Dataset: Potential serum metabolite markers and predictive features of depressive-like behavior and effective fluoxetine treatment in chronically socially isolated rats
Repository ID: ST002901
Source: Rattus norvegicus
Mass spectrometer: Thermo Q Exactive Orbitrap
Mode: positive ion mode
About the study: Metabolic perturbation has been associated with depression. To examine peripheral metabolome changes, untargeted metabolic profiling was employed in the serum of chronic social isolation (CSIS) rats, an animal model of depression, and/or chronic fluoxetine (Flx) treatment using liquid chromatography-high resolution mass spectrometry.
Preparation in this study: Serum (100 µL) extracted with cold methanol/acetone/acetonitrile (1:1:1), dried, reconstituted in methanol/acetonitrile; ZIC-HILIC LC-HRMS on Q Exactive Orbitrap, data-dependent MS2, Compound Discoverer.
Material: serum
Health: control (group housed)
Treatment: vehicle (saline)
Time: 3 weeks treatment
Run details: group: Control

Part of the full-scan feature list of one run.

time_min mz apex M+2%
16.15 167.0917 1.4e5 -
16.15 365.0644 1.3e5 -
16.15 157.0968 1.3e5 -
16.15 139.0499 1.2e5 -
16.15 134.0709 1.1e5 -
16.15 120.0946 9.6e4 -
16.15 107.0602 9.5e4 -
16.15 100.0554 8.6e4 -
16.15 139.0863 7.6e4 -
16.15 194.0322 7.2e4 -
16.15 520.1331 5.7e4 -
16.15 355.1091 5.5e4 -
16.15 179.0552 5.5e4 -
16.15 240.0285 4.5e4 -
16.15 159.1126 4.1e4 -
16.15 141.1020 4.0e4 -
16.15 186.0660 4.0e4 -
16.15 85.0395 3.4e4 -
16.15 257.3026 3.4e4 -
16.15 270.0163 3.3e4 -
16.15 152.1068 3.2e4 -
16.15 180.1016 2.5e4 -
16.20 67.0417 2.3e5 -
16.20 342.1383 1.2e5 -
16.20 83.0806 6.4e4 -
16.20 158.1538 4.1e4 -
16.20 133.0630 3.3e4 -
16.20 136.0867 3.0e4 -
16.20 167.9982 2.7e4 -
16.20 126.0183 2.6e4 -
16.20 139.1228 2.4e4 -
16.20 633.3163 2.1e4 -
16.26 200.0402 6.0e5 -
16.26 83.0691 7.1e4 -
16.26 296.1152 7.0e4 -
16.26 208.0602 5.4e4 -
16.26 182.1394 5.0e4 -
16.26 148.0966 3.8e4 -
16.26 230.2109 3.6e4 -
16.26 216.0140 3.2e4 -
16.26 239.0965 2.8e4 -
16.26 112.0392 2.5e4 -
16.26 123.0913 2.2e4 -
16.32 262.1391 7.8e4 -
16.32 158.9638 3.4e4 -
16.37 116.1068 1.3e5 -
16.37 260.1710 7.1e4 -
16.43 70.0649 5.8e5 -
16.43 371.2116 3.3e5 -
16.43 61.0286 1.7e5 -
16.43 130.1225 1.6e5 -
16.43 223.1436 1.0e5 -
16.48 523.3413 1.2e6 -
16.48 184.1237 7.2e5 -
16.48 359.2380 6.2e5 -
16.48 114.1025 6.1e5 -
16.48 697.4524 4.6e5 -
16.48 157.1083 3.8e5 -
16.48 131.1289 3.2e5 -
16.48 73.0629 1.6e5 -
16.48 184.1293 1.6e5 -
16.48 122.0842 1.5e5 -
16.48 167.1038 1.5e5 -
16.48 275.0431 1.3e5 -
16.48 533.3500 1.3e5 -
16.48 115.0864 1.2e5 -
16.48 207.1086 1.1e5 -
16.48 179.0896 1.1e5 -
16.48 87.0783 1.0e5 -
16.48 74.0232 1.0e5 -
16.48 83.0676 8.9e4 -
16.48 270.0642 8.6e4 -
16.48 857.1258 7.7e4 -
16.48 719.4326 7.1e4 -
16.48 292.1969 6.6e4 -
16.48 83.0514 6.5e4 -
16.48 180.0737 6.2e4 -
16.48 300.0973 4.1e4 -
16.48 236.1639 3.7e4 -
16.53 175.1086 7.2e5 -
16.53 175.1314 3.7e5 -
16.53 403.1489 6.1e4 -
16.53 83.0497 3.4e4 -
16.53 381.2206 2.7e4 -
16.59 60.0558 3.3e5 -
16.59 252.1339 1.2e5 -
16.59 545.3235 7.4e4 -
16.64 126.1024 8.1e5 -
16.64 153.0657 6.9e5 -
16.64 84.0573 6.4e5 -
16.64 204.1339 4.7e5 -
16.64 171.0899 3.6e5 -
16.64 109.0759 2.5e5 -
16.64 60.0446 2.5e5 -
16.64 125.0707 2.4e5 -
16.64 124.0867 2.1e5 -
16.64 274.1868 1.3e5 -
16.64 128.1068 1.2e5 -
16.64 226.1158 9.5e4 -
16.70 151.0350 2.2e5 -
